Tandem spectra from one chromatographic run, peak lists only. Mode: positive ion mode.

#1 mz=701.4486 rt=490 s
strong (>30%): 373.2092
medium (5-30%): 184.0735 374.2136
weak (<5%): 375.2144

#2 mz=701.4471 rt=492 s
strong (>30%): 184.0739 373.2089
medium (5-30%): 374.2136

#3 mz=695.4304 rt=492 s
strong (>30%): 363.2853 367.1938
medium (5-30%): 364.2906 368.1979 385.2068
weak (<5%): 365.2930 367.1424 369.2025

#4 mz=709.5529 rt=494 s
strong (>30%): 353.2635 379.2780
medium (5-30%): 354.2673 377.2646 380.2827
weak (<5%): 184.0747 351.2285 381.2871

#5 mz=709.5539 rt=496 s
strong (>30%): 353.2636 379.2790
medium (5-30%): 354.2675 380.2829
weak (<5%): 349.2108 350.2136 351.2302 381.2836

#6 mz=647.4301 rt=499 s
strong (>30%): 343.1899 361.2006
medium (5-30%): 214.1461 226.1008 280.1172 293.0980 344.1877 362.2045 383.1804
weak (<5%): 351.1799

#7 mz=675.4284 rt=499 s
strong (>30%): 349.2112 350.2138 373.2075
medium (5-30%): 184.0751 267.1208 323.1850 324.1859 374.2169 415.1820 433.1780

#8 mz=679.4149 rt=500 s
strong (>30%): 679.4167
medium (5-30%): 325.2093 349.2083 373.2111 379.2846
weak (<5%): 324.1886 350.2114 374.2127 380.2854 677.3972

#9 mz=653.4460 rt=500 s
strong (>30%): 349.2089
medium (5-30%): 214.1405 260.1719 267.1166 295.1108 323.1806 325.2048 350.2133 353.2664 373.2126

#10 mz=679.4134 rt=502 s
strong (>30%): 325.2083
medium (5-30%): 326.2106 379.2796 679.4153

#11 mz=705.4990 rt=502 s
strong (>30%): 184.0740 349.2098 379.2808
medium (5-30%): 185.0787 350.2122 351.2854 353.2656

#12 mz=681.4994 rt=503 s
strong (>30%): 325.2088
medium (5-30%): 326.2120 379.2805 679.4174
weak (<5%): 327.2216 349.2098 375.2258

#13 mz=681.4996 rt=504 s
strong (>30%): 325.2128 349.2096 353.2621 375.2261 679.4155
medium (5-30%): 326.2138 376.2418 379.2772 380.2838 401.2540

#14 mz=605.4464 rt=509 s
strong (>30%): 184.0734 325.2091
medium (5-30%): 104.1130 155.1103 207.9988 233.9096 326.2139 361.2895 421.3584 515.3070

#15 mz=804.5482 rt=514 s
strong (>30%): 146.9838 184.0748 497.2596 621.4812 622.4856 745.4734 804.5457
medium (5-30%): 498.2605 599.4996 746.4819

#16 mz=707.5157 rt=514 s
strong (>30%): 184.0751 351.2246
medium (5-30%): 352.2269 375.2265 376.2351 379.2838
weak (<5%): 353.2398

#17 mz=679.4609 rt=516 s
strong (>30%): 351.2261 375.2255
medium (5-30%): 352.2292 373.2058 374.2126 376.2293

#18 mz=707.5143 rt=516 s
strong (>30%): 184.0740 351.2239 401.2388
medium (5-30%): 352.2287 379.2798 402.2437
weak (<5%): 185.0788 367.2812 403.2470

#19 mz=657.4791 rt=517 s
strong (>30%): 339.2856 351.2255
medium (5-30%): 340.2886 352.2292
weak (<5%): 341.2939

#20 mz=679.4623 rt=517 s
strong (>30%): 351.2225
medium (5-30%): 104.1120 158.0827 184.0742 213.1127 339.2834 352.2265 367.2752 373.2083 375.2246

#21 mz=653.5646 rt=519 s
strong (>30%): 337.2701 339.2859
medium (5-30%): 338.2729 340.2884

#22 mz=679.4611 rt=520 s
strong (>30%): 351.2239
medium (5-30%): 89.0637 205.0803 235.1247 337.2688 352.2218 361.1553 361.2703 373.2055 375.2229

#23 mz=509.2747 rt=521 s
strong (>30%): 509.2769
medium (5-30%): 113.0047 123.0444 193.0867 283.2577 453.2087
weak (<5%): 164.0793 170.9772 177.1261 198.0847

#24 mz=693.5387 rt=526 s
strong (>30%): 351.2238 365.2989
medium (5-30%): 184.0774 349.2118 351.2903 352.2304 353.2656 366.3075 377.2373 378.2445

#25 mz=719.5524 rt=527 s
strong (>30%): 184.0762 365.2993 377.2381 378.2424 379.2810
medium (5-30%): 363.2889 366.3088 380.2808 387.1969 425.2828

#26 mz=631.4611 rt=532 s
strong (>30%): 327.2253 351.2274
medium (5-30%): 104.1100 146.9828 328.2323 349.2111 352.2303 569.3557 570.3580
weak (<5%): 629.3946

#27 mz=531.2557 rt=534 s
strong (>30%): 531.2587
medium (5-30%): 86.1016 141.1287 195.0615 319.1097 327.2161 341.2990 357.3230 375.1652 376.1666

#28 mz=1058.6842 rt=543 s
strong (>30%): 572.5251 573.5268
medium (5-30%): 104.1093 135.0043 554.5086 555.5172 572.4576 574.5313 734.5632
weak (<5%): 659.1829

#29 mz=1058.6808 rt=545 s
strong (>30%): 572.5209
medium (5-30%): 536.5004 554.5035 555.5082 573.5254
weak (<5%): 272.2575 574.5244 734.5759

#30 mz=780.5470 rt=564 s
strong (>30%): 146.9835 184.0731 597.4822 721.4750 780.5450
medium (5-30%): 164.9938 575.4946 598.4876 722.4766 723.4833

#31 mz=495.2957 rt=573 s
strong (>30%): 495.2986
medium (5-30%): 156.9676 184.0721 207.0628 235.1373 267.1195 289.1320 323.1566 340.1833 465.2123

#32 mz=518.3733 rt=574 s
strong (>30%): 361.1906
medium (5-30%): 249.0685 305.1312 306.1341 362.1945 417.2513 418.2552 473.3154
weak (<5%): 273.0844 453.2352

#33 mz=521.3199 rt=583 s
strong (>30%): 481.2780 521.3232
medium (5-30%): 135.0056 181.0801 184.0751 195.1002 421.2042 454.2447 482.2848
weak (<5%): 342.8157

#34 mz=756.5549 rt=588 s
strong (>30%): 184.0742 756.5569

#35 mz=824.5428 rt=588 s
strong (>30%): 756.5572 757.5645
medium (5-30%): 133.0916 147.1091 184.0742 213.1084 756.4778 758.5583 778.5572 779.5305

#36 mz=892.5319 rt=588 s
strong (>30%): 756.5600 757.5640
medium (5-30%): 105.0954 164.9254 223.1453 239.8163 756.4728 758.5321 758.5798 828.5416

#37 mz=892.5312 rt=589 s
strong (>30%): 756.5551 757.5569
medium (5-30%): 758.5582
weak (<5%): 147.0973 159.1342 177.1115 184.0747 191.1264 759.5468

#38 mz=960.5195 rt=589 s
strong (>30%): 756.5587 757.5631
medium (5-30%): 118.0992 158.9631 226.9530 758.5603 778.4790 778.5411 779.5465 780.5394

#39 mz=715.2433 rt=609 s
strong (>30%): 232.9073
medium (5-30%): 142.9219 142.9420 158.9684 164.9205 184.0745 301.9025 308.3009 353.1930 466.8600

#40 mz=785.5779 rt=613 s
strong (>30%): 184.0758
medium (5-30%): 142.9371 146.9820 164.9233 185.0772 232.9081 300.8837
weak (<5%): 99.0862 105.0709 511.2879

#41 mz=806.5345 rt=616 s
strong (>30%): 738.5507 739.5502
medium (5-30%): 135.0037 146.9846 184.0752 621.4904 622.4855 740.5560 741.5627 745.4900

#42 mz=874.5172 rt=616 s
strong (>30%): 738.5475 739.5550
medium (5-30%): 174.9785 233.1213 277.9209 303.1597 430.9456 740.5507 806.5606 808.6099

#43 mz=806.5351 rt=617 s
strong (>30%): 738.5510 739.5510
medium (5-30%): 146.9886 184.0758 621.4805 740.5614
weak (<5%): 738.4736 745.4838 760.5311 804.5485

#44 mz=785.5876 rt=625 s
strong (>30%): 184.0744
medium (5-30%): 123.0429 142.9428 146.9850 164.9225 185.0793 226.9513 232.9022 300.8962 602.5228

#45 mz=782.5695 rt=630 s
strong (>30%): 184.0740 232.9066
medium (5-30%): 146.9833 164.9199 185.0753 226.9503 253.1002 300.8905 413.2612 597.4745

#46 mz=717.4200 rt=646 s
strong (>30%): 497.2760 498.2758
medium (5-30%): 135.0049 137.0934 142.9448 164.9221 221.1514 232.9072 243.1265 717.4153

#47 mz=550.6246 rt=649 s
strong (>30%): 550.6241
medium (5-30%): 142.9360 193.0867 223.0942 449.2354 481.2593
weak (<5%): 95.0935 293.1780 299.3488 333.2011

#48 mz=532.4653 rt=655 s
strong (>30%): 532.4648
medium (5-30%): 123.0461 135.0050 158.9636 175.0358 176.0697 193.0770 200.9540 261.0308 270.9749

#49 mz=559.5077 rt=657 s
strong (>30%): 559.5156
medium (5-30%): 135.0079 175.0445 179.0680 181.0914 198.0864 270.1159 289.1526 385.3339 557.4841

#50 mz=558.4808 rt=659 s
strong (>30%): 558.4802
medium (5-30%): 82.9490 123.0507 175.0362 181.0817 216.9233 223.0908 289.1404 501.4708
weak (<5%): 425.2165

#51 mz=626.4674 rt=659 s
strong (>30%): 558.4827 559.4810
medium (5-30%): 90.9836 176.0638 226.9456 237.1126 279.1239 311.1486 355.0376 495.2540

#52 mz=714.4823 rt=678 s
strong (>30%): 578.5095 579.5158
medium (5-30%): 255.1214 295.1458 323.1544 351.2084 576.4930 577.4866 580.5244
weak (<5%): 643.5254

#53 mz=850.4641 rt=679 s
strong (>30%): 158.9648 226.9524
medium (5-30%): 135.0122 181.0853 227.9545 237.1068 294.9362 300.8910 576.4985 578.5283

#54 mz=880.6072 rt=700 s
strong (>30%): 812.6221 813.6267
medium (5-30%): 233.1921 234.1936 272.1770 812.5564 814.6259 815.6251 834.6221 878.7361

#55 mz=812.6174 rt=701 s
strong (>30%): 812.6216
weak (<5%): 135.0083 137.0577 146.9868 267.1191 282.9765 362.9269 368.7243 425.1769 632.5541

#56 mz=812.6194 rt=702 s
strong (>30%): 812.6194
weak (<5%): 123.0421 184.0563 184.0748 237.1161 307.1093 307.1919 393.1908 569.4980 753.7526

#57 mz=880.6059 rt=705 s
strong (>30%): 812.6215 813.6243
medium (5-30%): 233.1889 814.6358
weak (<5%): 270.9796 834.6022

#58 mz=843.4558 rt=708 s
strong (>30%): 158.9681 226.9518
medium (5-30%): 140.0486 159.9657 225.1091 511.2068 640.4652 680.6119 839.6286 840.6239

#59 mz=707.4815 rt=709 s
strong (>30%): 639.4962 640.4976
medium (5-30%): 277.1381 326.1331 337.2748 359.2594 495.2614 551.3232 641.4955
weak (<5%): 367.2169

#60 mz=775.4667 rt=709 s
strong (>30%): 639.4918 640.4968
medium (5-30%): 158.9622 165.0481 226.9487 273.1157 359.2559 388.1398 641.4988 773.5425

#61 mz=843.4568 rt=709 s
strong (>30%): 158.9658 226.9522
medium (5-30%): 90.9761 191.0268 227.9538 406.0255 454.2166 500.2557 639.4913
weak (<5%): 711.3777

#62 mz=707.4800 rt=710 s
strong (>30%): 639.4921 640.4956
medium (5-30%): 135.0076 303.2309 349.1983 369.1751 496.2634 607.3918 640.4365 641.5032

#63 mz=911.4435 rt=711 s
strong (>30%): 226.9535
medium (5-30%): 123.0450 158.9660 163.0752 193.0777 251.1191 253.1342 283.1407 531.2183 639.4835

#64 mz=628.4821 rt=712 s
strong (>30%): 560.5009 561.5033
medium (5-30%): 123.0452 181.0866 237.1132 279.1284 309.1255 562.5103
weak (<5%): 101.0667 210.0815

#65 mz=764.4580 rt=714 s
strong (>30%): 158.9651 226.9509
medium (5-30%): 90.9805 156.9870 227.9579 351.1722 560.4945
weak (<5%): 195.1017 361.2536 491.3704

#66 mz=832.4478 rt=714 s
strong (>30%): 226.9516
medium (5-30%): 158.9669 560.5007
weak (<5%): 124.0910 227.9577 294.9372 295.1447 297.1279 561.5020

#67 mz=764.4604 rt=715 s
strong (>30%): 90.9819 158.9667 226.9506
medium (5-30%): 184.0764 221.1045 226.9174 365.2184 560.4969
weak (<5%): 181.0899 561.5146

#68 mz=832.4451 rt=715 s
strong (>30%): 226.9518
medium (5-30%): 158.9661 227.9517 293.1367 294.9358 295.1473 307.1563 560.4931
weak (<5%): 90.9806 173.0881

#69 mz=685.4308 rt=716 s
strong (>30%): 685.4340
weak (<5%): 560.5046

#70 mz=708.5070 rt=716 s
strong (>30%): 495.2595 551.3253 552.3309 607.3874 663.4445
medium (5-30%): 267.1209 496.2699 608.3954 664.4541 665.4453

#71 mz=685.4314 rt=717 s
strong (>30%): 685.4318

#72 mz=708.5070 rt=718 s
strong (>30%): 495.2644 551.3257 552.3350 607.3886 608.3882 663.4506
medium (5-30%): 439.2020 496.2682 609.3976 664.4516

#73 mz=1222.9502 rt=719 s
strong (>30%): 560.4988 561.4985 685.4321
medium (5-30%): 197.0748 555.3058 557.2946 562.5154 686.4415 686.4933 687.4474

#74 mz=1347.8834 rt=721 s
strong (>30%): 685.4357 686.4364
medium (5-30%): 685.3306 685.5395 687.4574

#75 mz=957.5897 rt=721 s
strong (>30%): 293.1367 295.1496
medium (5-30%): 226.9505 237.1115 293.1701 294.1699 295.1157 296.1528 297.1332 685.4283

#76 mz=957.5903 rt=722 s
strong (>30%): 295.1510
medium (5-30%): 226.9515 293.1363 293.1702 295.1118 296.1381 421.2219
weak (<5%): 294.1358 353.1651 520.3365

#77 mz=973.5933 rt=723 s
strong (>30%): 307.1527 309.1345 309.1666 311.1459
medium (5-30%): 181.0831 233.0403 311.1801 312.1451 313.1642 905.7513

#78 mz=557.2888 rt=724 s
strong (>30%): 137.0582 181.0887 200.1239 235.1328 253.1607 267.1114 281.1340 298.0255 311.1486 311.1847

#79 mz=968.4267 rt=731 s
strong (>30%): 226.9526 362.9263
medium (5-30%): 90.9781 123.0449 232.2071 270.9748 367.0826 427.3009 430.9130 903.7224

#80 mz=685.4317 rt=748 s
strong (>30%): 615.7309
medium (5-30%): 179.1401 207.1740 251.2275 325.3291 351.3072 616.6637 616.7286 617.7368 683.8705

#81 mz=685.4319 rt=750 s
strong (>30%): 615.7203 616.7251
medium (5-30%): 193.1528 237.1891 251.2182 279.2193 295.2616 389.3109 481.4394 683.6014

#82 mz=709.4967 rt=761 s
strong (>30%): 641.6680
medium (5-30%): 311.2265 369.2935 574.6555 642.6710
weak (<5%): 139.0776 181.1367 193.1381 642.5529 643.6569

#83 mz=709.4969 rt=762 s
strong (>30%): 641.6577 642.6580
medium (5-30%): 163.1776 253.1655 295.2202 305.3185 338.3527 574.6562 643.6649 663.6129

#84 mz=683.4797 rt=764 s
strong (>30%): 615.6287
medium (5-30%): 237.1592 325.2287 382.2721 616.6320 617.6475
weak (<5%): 181.1218 282.1011 325.2850 353.2327

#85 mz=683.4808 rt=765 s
strong (>30%): 615.6212 616.6255
medium (5-30%): 251.1726 313.3350 615.5518 617.6224
weak (<5%): 279.2165 323.2101 337.3349 495.3668

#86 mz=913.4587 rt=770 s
strong (>30%): 226.9882
medium (5-30%): 158.9899 227.9921 251.1695 294.9853 337.3214 469.3131 641.6354 778.7484 780.6715

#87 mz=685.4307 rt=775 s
strong (>30%): 615.5545 616.5627
medium (5-30%): 121.0782 158.9861 205.1232 237.1297 253.1337 269.1697 359.2862 683.7015

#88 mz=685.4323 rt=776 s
strong (>30%): 207.0780 281.0675 335.1751 351.2024 481.3196 615.5501 616.5565 617.5621
medium (5-30%): 123.0537 683.6871

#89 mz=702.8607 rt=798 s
strong (>30%): 226.9517
medium (5-30%): 158.9666 184.0750 294.9371 362.9262 430.9087
weak (<5%): 227.9544

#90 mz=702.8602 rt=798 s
strong (>30%): 226.9509
medium (5-30%): 158.9649 184.0764 227.9541 294.9396 362.9277 430.9123

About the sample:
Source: Mus musculus
MS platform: maXis 4G
Material: colon
Extract: methanol-water (7:3)
Treatment: PLT bile acid gavage
Title: Bile acids gavage experiment
Repository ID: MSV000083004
